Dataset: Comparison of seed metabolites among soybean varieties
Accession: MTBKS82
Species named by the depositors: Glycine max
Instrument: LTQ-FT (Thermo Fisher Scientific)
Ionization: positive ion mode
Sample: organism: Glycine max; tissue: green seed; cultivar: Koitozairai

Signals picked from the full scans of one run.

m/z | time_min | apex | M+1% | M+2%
810.392 | 32.15 | 1.5e3 | - | -
810.349 | 32.15 | 1.5e3 | - | -
897.484 | 32.19 | 3.6e3 | - | -
449.271 | 32.19 | 3.3e3 | - | -
449.252 | 32.19 | 2.8e3 | 46 | -
449.239 | 32.19 | 2.1e3 | - | -
1133.577 | 32.19 | 2.0e3 | - | -
714.503 | 32.19 | 1.6e3 | - | -
609.268 | 32.19 | 1.6e3 | - | -
626.279 | 32.19 | 1.5e3 | - | -
1139.614 | 32.19 | 1.1e3 | - | -
1119.832 | 32.19 | 1.0e3 | - | -
466.293 | 32.23 | 5.8e3 | 47 | -
1132.742 | 32.23 | 3.2e3 | 73 | -
469.354 | 32.23 | 2.8e3 | - | -
1118.773 | 32.23 | 2.5e3 | 65 | -
1141.658 | 32.23 | 1.9e3 | - | -
1123.710 | 32.23 | 1.5e3 | 88 | -
714.483 | 32.23 | 1.5e3 | - | -
304.634 | 32.23 | 1.4e3 | - | -
378.051 | 32.23 | 1.1e3 | - | -
522.338 | 32.23 | 9.2e2 | - | -
1118.689 | 32.28 | 4.2e3 | 70 | -
1120.730 | 32.28 | 4.0e3 | 32 | -
714.518 | 32.28 | 2.4e3 | 37 | -
897.525 | 32.28 | 1.5e3 | - | -
869.490 | 32.32 | 6.2e3 | - | -
1117.545 | 32.32 | 5.2e3 | 50 | -
1118.641 | 32.32 | 2.6e3 | 65 | -
449.257 | 32.32 | 1.8e3 | - | -
551.352 | 32.32 | 1.7e3 | 84 | -
188.017 | 32.32 | 1.1e3 | - | -
709.480 | 32.32 | 1.1e3 | - | -
559.342 | 32.32 | 1.1e3 | - | -
943.527 | 32.37 | 2.5e3 | - | -
376.019 | 32.37 | 2.4e3 | - | -
449.239 | 32.37 | 2.1e3 | - | -
519.766 | 32.42 | 1.9e3 | 94 | -
907.451 | 32.42 | 1.5e3 | - | -
380.023 | 32.42 | 1.5e3 | - | -
376.054 | 32.42 | 9.9e2 | - | -
1040.606 | 32.46 | 4.9e3 | - | -
974.030 | 32.46 | 4.5e3 | - | -
966.519 | 32.46 | 4.5e3 | 125 | -
520.008 | 32.46 | 3.8e3 | - | -
900.499 | 32.46 | 3.7e3 | 117 | -
1040.980 | 32.46 | 3.3e3 | - | -
731.472 | 32.46 | 3.1e3 | - | -
889.494 | 32.46 | 3.0e3 | - | -
907.481 | 32.46 | 2.7e3 | - | -
907.536 | 32.46 | 2.6e3 | - | -
1021.538 | 32.46 | 2.4e3 | - | -
907.562 | 32.46 | 2.3e3 | - | -
1039.338 | 32.46 | 2.0e3 | 175 | -
761.490 | 32.46 | 1.9e3 | - | -
1040.208 | 32.46 | 1.4e3 | - | -
308.001 | 32.46 | 1.3e3 | - | -
466.281 | 32.46 | 9.0e2 | - | -
377.029 | 32.46 | 7.3e2 | - | -
519.757 | 32.51 | 4.9e3 | - | -
1039.636 | 32.51 | 4.1e3 | 239 | -
1041.578 | 32.51 | 3.6e3 | - | -
1040.946 | 32.51 | 3.2e3 | - | -
761.408 | 32.51 | 2.7e3 | - | -
1040.174 | 32.51 | 2.4e3 | 221 | -
761.472 | 32.51 | 2.3e3 | 44 | -
1039.742 | 32.51 | 1.9e3 | - | -
379.038 | 32.56 | 4.0e3 | - | -
1056.623 | 32.56 | 1.9e3 | - | -
378.015 | 32.60 | 2.4e3 | - | -
1054.601 | 32.60 | 2.0e3 | 106 | -
1117.579 | 32.64 | 5.0e3 | - | -
1102.618 | 32.64 | 2.2e3 | - | -
1071.065 | 32.64 | 1.5e3 | - | -
1120.653 | 32.64 | 1.2e3 | - | -
535.237 | 32.68 | 3.1e3 | - | -
1069.208 | 32.68 | 2.9e3 | - | -
534.744 | 32.68 | 2.7e3 | - | -
1069.241 | 32.68 | 2.5e3 | 81 | -
1070.280 | 32.68 | 2.2e3 | - | -
534.811 | 32.68 | 2.0e3 | - | -
534.793 | 32.71 | 3.1e3 | 72 | -
534.752 | 32.71 | 2.8e3 | 64 | -
535.226 | 32.71 | 2.0e3 | - | -
1215.615 | 32.71 | 1.9e3 | - | -
1071.381 | 32.71 | 1.8e3 | - | -
356.525 | 32.71 | 1.3e3 | - | -
923.384 | 32.71 | 1.2e3 | - | -
356.842 | 32.71 | 1.0e3 | - | -
923.474 | 32.74 | 5.1e3 | 56 | -
923.557 | 32.74 | 5.0e3 | 51 | -
534.801 | 32.74 | 3.6e3 | 63 | -
356.501 | 32.74 | 1.7e3 | 61 | -
461.737 | 32.74 | 1.7e3 | - | -
461.743 | 32.74 | 1.7e3 | - | -
923.398 | 32.74 | 1.1e3 | - | -
356.519 | 32.74 | 1.1e3 | - | -
356.528 | 32.74 | 9.5e2 | - | -
1070.660 | 32.78 | 6.1e3 | 35 | -
461.750 | 32.78 | 2.3e3 | - | -
